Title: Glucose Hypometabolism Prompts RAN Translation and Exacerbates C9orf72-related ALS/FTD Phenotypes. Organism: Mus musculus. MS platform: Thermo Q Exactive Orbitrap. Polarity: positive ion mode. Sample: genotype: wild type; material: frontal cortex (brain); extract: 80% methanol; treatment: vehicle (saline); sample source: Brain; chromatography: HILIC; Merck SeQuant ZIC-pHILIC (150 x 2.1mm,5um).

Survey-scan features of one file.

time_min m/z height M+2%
12.24 447.030 1.5e5 -
12.24 194.048 1.0e5 -
12.24 174.127 7.7e4 -
12.24 127.039 4.9e4 -
12.24 666.928 4.1e4 -
12.24 152.081 3.8e4 -
12.24 545.042 2.7e4 -
12.24 372.044 2.6e4 -
12.26 256.927 1.1e5 -
12.26 645.129 4.4e4 -
12.26 459.901 4.0e4 -
12.26 540.832 3.7e4 -
12.26 218.983 3.0e4 -
12.26 373.910 2.7e4 -
12.28 336.893 2.9e5 -
12.28 204.097 6.4e4 -
12.28 396.859 4.0e4 -
12.28 298.067 3.9e4 -
12.28 476.825 3.0e4 -
12.30 416.859 5.5e5 -
12.30 433.885 3.3e5 -
12.30 97.028 2.8e5 -
12.30 140.010 2.8e5 -
12.30 438.840 2.0e5 -
12.30 196.960 1.6e5 -
12.30 98.984 1.3e5 -
12.30 400.899 1.3e5 -
12.30 605.892 4.1e4 -
12.30 399.903 3.8e4 -
12.30 115.039 3.8e4 -
12.30 116.052 2.8e4 -
12.30 352.947 2.7e4 -
12.30 316.960 2.5e4 -
12.32 487.114 1.9e5 -
12.32 353.919 1.7e5 -
12.32 507.916 7.2e4 -
12.32 392.913 6.6e4 -
12.32 450.924 6.3e4 -
12.32 294.937 5.7e4 -
12.32 573.817 3.9e4 -
12.32 490.890 3.5e4 -
12.32 278.097 2.8e4 -
12.32 514.835 2.8e4 -
12.34 253.007 2.6e5 -
12.34 116.010 2.1e5 -
12.34 254.041 2.1e5 -
12.34 112.050 2.0e5 -
12.34 409.940 9.8e4 -
12.34 311.963 8.2e4 -
12.34 262.138 8.0e4 -
12.34 213.987 5.8e4 -
12.34 329.003 4.4e4 -
12.34 531.862 4.4e4 -
12.34 272.052 3.2e4 -
12.36 195.005 5.8e4 -
12.36 304.078 5.0e4 -
12.36 218.942 3.8e4 -
12.36 370.958 3.1e4 -
12.38 414.895 3.3e4 -
12.38 617.946 2.8e4 -
12.38 304.160 2.5e4 -
12.40 292.078 7.1e4 -
12.40 224.185 2.8e4 -
12.42 260.052 1.3e5 -
12.42 284.052 5.0e4 -
12.42 204.153 4.4e4 -
12.42 290.144 4.2e4 -
12.45 191.065 2.2e5 -
12.45 145.049 8.8e4 -
12.45 451.165 2.5e4 -
12.47 243.025 5.7e5 -
12.47 192.032 3.8e5 5
12.47 291.129 3.7e5 -
12.47 278.062 1.8e5 -
12.47 283.018 1.3e5 -
12.47 263.051 6.2e4 -
12.47 416.871 4.6e4 -
12.47 322.088 4.4e4 -
12.47 460.822 3.8e4 -
12.47 103.955 3.4e4 -
12.49 203.150 5.0e5 -
12.49 146.026 5.7e4 -
12.49 235.912 3.4e4 -
12.49 207.005 2.8e4 -
12.51 109.028 4.7e4 -
12.51 276.107 4.4e4 -
12.51 218.065 3.2e4 -
12.51 286.067 3.1e4 -
12.51 446.104 3.1e4 -
12.53 233.914 3.6e4 -
12.53 477.911 3.2e4 -
12.55 240.924 5.3e4 -
12.55 323.089 4.3e4 -
12.55 163.125 3.1e4 -
12.57 562.153 1.9e5 -
12.57 358.874 7.0e4 -
12.57 484.115 3.7e4 -
12.57 165.008 3.5e4 -
12.59 261.036 2.3e5 -
12.59 185.128 5.1e4 -
12.59 432.367 3.8e4 -
12.59 163.139 3.0e4 -
12.59 140.037 2.9e4 -
12.62 243.073 3.2e5 -
12.64 404.094 4.8e4 -
12.64 444.269 2.6e4 -
12.66 369.248 1.0e5 -
12.66 273.147 8.5e4 -
12.66 352.099 4.8e4 -
12.66 300.191 3.1e4 -
12.68 188.115 1.5e5 -
12.68 140.994 6.2e4 -
12.68 375.222 5.3e4 -
12.68 191.010 3.1e4 -
12.70 219.004 5.2e5 -
12.70 237.015 3.5e5 -
12.70 316.078 3.1e5 -
12.70 308.073 2.5e5 -
12.70 313.028 2.4e5 -
12.70 291.046 2.2e5 -
12.70 290.062 1.5e5 -
12.70 179.128 5.2e4 -
12.70 459.114 3.8e4 -
12.70 139.038 3.4e4 -
12.70 152.047 2.8e4 -
12.74 303.046 2.5e5 -
12.74 321.057 9.9e4 -
12.74 256.100 9.5e4 -
12.74 164.081 4.1e4 -
12.74 132.082 2.5e4 -
12.77 296.028 2.7e4 -
12.79 357.248 7.9e4 -
12.79 449.075 4.9e4 -
12.79 343.039 3.8e4 -
12.79 219.169 2.8e4 -
12.81 427.093 5.3e5 8
12.81 304.078 4.7e4 -
12.81 380.857 3.6e4 -
12.83 163.125 3.3e4 -
12.85 262.906 3.1e4 -
12.85 186.016 2.5e4 -
12.87 273.047 2.0e5 -
12.87 308.075 4.9e4 -
12.89 177.102 2.7e5 -
12.89 688.135 6.4e4 -
12.89 260.052 4.9e4 -
12.89 154.049 2.9e4 -
12.89 305.079 2.9e4 -
12.89 423.116 2.8e4 -
12.89 295.029 2.7e4 -
12.89 380.111 2.7e4 -
12.92 247.165 4.9e5 -
12.92 160.075 3.1e5 -
12.92 76.075 4.9e4 -
12.92 374.154 3.0e4 -
12.94 431.175 5.9e4 -
12.94 993.503 3.7e4 -
12.96 346.123 9.3e4 -
12.96 709.646 7.1e4 -
12.96 405.160 6.8e4 -
12.96 161.128 3.6e4 -
12.96 606.082 3.0e4 -
12.98 710.076 2.0e5 -
12.98 178.105 3.2e4 -
12.98 621.818 3.1e4 -
12.98 119.060 2.7e4 -
13.00 709.932 2.4e5 -
13.00 709.789 1.4e5 -
13.00 827.920 1.0e5 -
13.00 144.138 8.5e4 -
13.00 621.192 7.8e4 -
13.00 519.177 7.8e4 -
13.00 417.160 6.2e4 -
13.00 749.102 6.1e4 -
13.00 462.040 5.7e4 -
13.00 993.703 5.2e4 -
13.00 402.020 4.5e4 -
13.00 194.102 3.4e4 -
13.00 130.122 3.0e4 -
13.00 240.142 2.6e4 -
13.02 727.120 2.9e5 8
13.02 710.219 1.3e5 -
13.02 710.362 1.0e5 -
13.02 442.041 9.2e4 -
13.02 621.066 6.9e4 -
13.02 828.587 5.7e4 -
13.02 422.104 5.2e4 -
13.02 827.752 3.4e4 -
13.02 153.040 3.0e4 -
13.04 190.156 1.7e5 -
13.04 828.087 1.4e5 -
13.04 262.049 7.8e4 -
13.04 212.086 6.7e4 -
13.04 710.506 5.7e4 -
13.04 298.186 5.4e4 -
13.04 366.095 5.1e4 -
13.04 178.992 4.9e4 -
13.04 522.007 4.3e4 -
13.04 279.066 4.2e4 -
13.04 161.078 4.0e4 -
13.04 142.049 3.9e4 -
13.04 506.004 3.8e4 -
13.04 215.093 3.3e4 -
13.04 260.033 3.0e4 -
13.04 212.081 3.0e4 -
13.04 91.014 2.8e4 -
13.06 243.025 1.4e5 -
13.06 828.254 8.6e4 -
13.06 291.117 7.3e4 -
13.06 302.062 7.1e4 -
13.06 624.093 7.0e4 -
13.06 212.084 5.5e4 -
13.06 621.693 5.1e4 -
13.06 205.154 4.9e4 -
13.06 329.073 4.6e4 -
13.06 554.076 3.4e4 -
13.06 190.097 3.3e4 -
13.06 198.075 3.0e4 -
13.08 621.317 1.3e5 -
13.08 225.015 9.5e4 -
13.08 621.442 9.2e4 -
13.08 323.089 7.3e4 -
13.08 189.171 5.6e4 -
13.08 930.116 5.2e4 -
13.08 284.051 3.2e4 -
13.08 163.139 3.2e4 -
13.08 149.080 2.6e4 -
13.10 191.065 9.2e4 -
13.10 127.039 7.2e4 -
13.10 621.568 7.2e4 -
13.10 334.123 5.6e4 -
13.10 212.105 4.6e4 -
13.10 140.010 4.2e4 -
13.12 405.008 5.3e5 -
13.12 422.034 5.0e5 -
13.12 359.083 4.1e5 -
13.12 567.060 6.4e4 -
13.12 993.302 4.5e4 -
13.12 205.081 2.7e4 -
13.12 236.076 2.5e4 -
13.14 538.081 1.3e5 -
13.14 351.067 4.1e4 -
13.14 611.024 3.0e4 -
13.14 195.087 2.8e4 -
13.16 589.042 1.6e5 -
13.16 283.018 1.2e5 -
13.18 145.133 2.8e4 -
13.18 364.133 2.7e4 -
13.23 248.086 4.9e4 -
13.23 147.112 3.7e4 -
13.23 525.027 2.8e4 -
13.23 159.076 2.5e4 -
13.25 508.001 3.2e5 -
13.25 277.115 1.2e5 -
13.25 744.079 8.0e4 -
13.25 122.081 2.6e4 -
13.27 321.066 3.4e4 -
13.27 529.984 3.2e4 -
13.29 299.084 4.0e5 -
13.29 278.099 1.2e5 -
13.29 260.076 8.2e4 -
13.29 114.055 7.3e4 -
13.29 214.070 4.3e4 -
13.29 315.057 3.9e4 -
13.31 488.189 1.5e5 -
13.31 288.046 5.6e4 -
13.31 163.139 3.3e4 -
13.31 187.107 3.0e4 -
13.31 233.914 2.9e4 -
13.33 320.108 7.0e4 -
13.35 174.112 3.0e4 -
13.40 305.000 5.4e4 -
13.40 402.976 3.8e4 -
13.42 120.101 5.9e4 -
13.42 521.064 2.8e4 -
13.44 100.112 5.2e4 -
13.44 339.013 2.6e4 -
13.46 263.086 5.8e5 -
13.46 307.082 2.3e5 -
13.46 375.113 1.2e5 -
13.46 180.086 6.1e4 -
13.46 285.068 3.3e4 -
13.46 214.179 2.9e4 -
13.46 126.102 2.9e4 -
13.46 318.057 2.7e4 -
13.46 290.097 2.6e4 -
13.48 163.125 4.1e4 -
13.48 166.049 2.6e4 -
13.50 635.138 8.0e4 -
13.53 746.095 9.1e4 -
13.53 228.195 6.3e4 -
13.53 307.583 4.2e4 -
13.53 315.157 3.0e4 -
13.55 306.092 7.8e4 -
13.55 170.092 7.8e4 -
13.55 176.037 5.5e4 -
13.55 216.160 3.1e4 -
13.57 274.013 5.5e4 -
13.59 249.071 3.3e5 -
13.59 340.079 4.0e4 -
13.59 271.052 4.0e4 -
13.59 147.055 2.5e4 -
13.63 330.072 1.0e5 -
13.63 509.153 5.2e4 -
13.63 163.125 3.9e4 -
13.63 192.050 3.1e4 -
13.66 157.080 4.3e4 -
13.66 319.112 2.7e4 -
13.68 109.076 4.5e4 -
13.68 230.124 3.9e4 -
13.68 235.912 2.7e4 -
13.70 270.147 4.0e4 -
13.70 188.139 3.2e4 -
13.70 92.070 2.5e4 -
13.72 183.974 5.9e4 -
13.74 142.948 1.4e5 -
13.74 220.925 4.6e4 -
13.74 164.929 3.7e4 -
13.74 262.906 2.7e4 -
13.77 134.071 3.4e4 -
13.77 569.079 3.4e4 -
13.83 189.134 2.8e5 -
13.83 163.139 3.5e4 -
13.83 347.228 2.9e4 -
13.83 334.034 2.8e4 -
13.88 217.106 3.5e4 -
13.90 203.150 7.7e4 -
13.90 428.035 6.4e4 -
13.90 714.892 4.4e4 -
13.90 710.361 3.7e4 -
13.90 654.058 3.6e4 -
13.92 115.086 1.6e5 -
13.92 590.087 1.4e5 -
13.92 542.126 5.9e4 -
13.92 304.174 4.2e4 -
13.94 155.117 6.7e4 -
13.94 259.091 5.9e4 -
13.94 581.191 3.6e4 -
13.94 437.186 3.5e4 -
13.96 408.159 5.0e5 -
13.96 538.165 2.9e5 -
13.96 452.149 1.2e5 -
13.96 516.184 5.4e4 -
13.96 378.186 5.3e4 -
13.96 123.594 5.3e4 -
13.96 212.084 5.2e4 -
13.96 212.086 5.1e4 -
13.96 212.148 4.3e4 -
13.96 350.154 3.7e4 -
13.96 465.217 3.2e4 -
13.96 235.080 3.1e4 -
13.96 401.246 2.7e4 -
13.96 392.164 2.7e4 -
13.96 235.117 2.5e4 -
13.98 287.086 3.4e5 -
13.98 363.149 2.2e5 -
13.98 70.128 1.8e5 -
13.98 322.123 1.7e5 -
13.98 626.213 1.3e5 -
13.98 451.165 1.1e5 -
13.98 269.075 8.7e4 -
13.98 70.127 6.6e4 -
13.98 241.081 6.6e4 -
13.98 709.789 5.7e4 -
13.98 779.425 5.1e4 -
13.98 447.037 5.0e4 -
13.98 714.975 3.9e4 -
13.98 76.273 3.7e4 -
13.98 88.039 3.6e4 -
13.98 389.075 3.6e4 -
13.98 284.051 3.4e4 -
13.98 621.316 3.1e4 -
13.98 857.267 3.1e4 -
13.98 163.125 3.1e4 -
13.98 418.155 2.9e4 -
13.98 117.074 2.8e4 -
13.98 371.042 2.6e4 -
14.00 371.314 5.8e5 -
14.00 609.186 2.1e5 11
14.00 475.201 1.7e5 -
14.00 391.282 1.2e5 -
14.00 349.060 1.2e5 -
14.00 158.044 1.1e5 -
14.00 647.142 1.1e5 -
14.00 612.179 9.1e4 -
14.00 136.039 4.1e4 -
14.00 828.420 3.7e4 -
14.00 659.107 3.1e4 -
14.00 653.150 3.1e4 -
14.00 230.230 2.8e4 -
14.00 141.102 2.6e4 -
14.02 667.080 2.3e5 -
14.02 366.149 1.0e5 -
14.02 252.143 4.8e4 -
14.02 305.073 4.8e4 -
14.02 212.105 4.0e4 -
14.02 290.268 3.7e4 -
14.02 681.089 3.6e4 -
14.02 154.049 2.9e4 -
14.04 247.177 3.7e4 -
